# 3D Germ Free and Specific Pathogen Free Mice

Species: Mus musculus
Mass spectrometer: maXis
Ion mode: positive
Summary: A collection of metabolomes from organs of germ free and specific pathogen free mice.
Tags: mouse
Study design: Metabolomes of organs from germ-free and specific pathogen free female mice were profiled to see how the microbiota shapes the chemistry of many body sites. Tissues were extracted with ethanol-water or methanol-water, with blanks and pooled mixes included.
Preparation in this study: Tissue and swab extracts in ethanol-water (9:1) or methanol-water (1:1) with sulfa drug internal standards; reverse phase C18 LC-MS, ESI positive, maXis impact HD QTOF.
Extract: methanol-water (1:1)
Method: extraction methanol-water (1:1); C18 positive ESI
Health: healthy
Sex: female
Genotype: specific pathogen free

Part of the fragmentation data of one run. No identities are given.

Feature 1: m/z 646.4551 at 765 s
157.1114 (62)
172.9785 (56)
186.1219 (62)
221.1469 (53)
222.1413 (52)
226.9572 (70)
229.1463 (56)
242.2835 (56)
248.1761 (56)
273.2032 (56)
287.1816 (100)
316.1992 (56)
391.1879 (52)
409.2564 (55)
455.2052 (64)
550.0048 (54)
597.4902 (53)
644.5231 (57)

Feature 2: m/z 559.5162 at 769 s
83.0837 (13)
134.9989 (12)
162.9982 (13)
227.9574 (15)
228.9864 (12)
242.3048 (12)
243.2867 (14)
259.0940 (13)
273.1404 (13)
287.8577 (14)
357.1526 (12)
364.2524 (12)
379.1987 (12)
515.3196 (17)
557.1692 (13)
557.4160 (12)
557.4521 (24)
559.5159 (100)

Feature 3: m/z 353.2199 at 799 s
65.0833 (10)
104.9823 (8)
118.0849 (9)
124.0883 (25)
124.9629 (11)
137.0828 (12)
148.0880 (65)
148.1261 (8)
149.0876 (17)
172.0925 (8)
173.0770 (8)
189.1143 (10)
190.1172 (11)
230.1384 (100)
231.1807 (8)
238.1140 (8)
254.1315 (13)
312.3354 (8)

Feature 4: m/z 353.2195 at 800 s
84.0775 (13)
107.0598 (13)
124.0857 (14)
132.0745 (15)
140.9475 (13)
148.0877 (100)
149.1002 (19)
189.1103 (13)
189.1646 (12)
202.1083 (15)
226.9956 (14)
229.1090 (15)
229.2715 (20)
230.1396 (78)
231.1383 (28)
239.0935 (13)
254.1382 (26)
351.1742 (13)
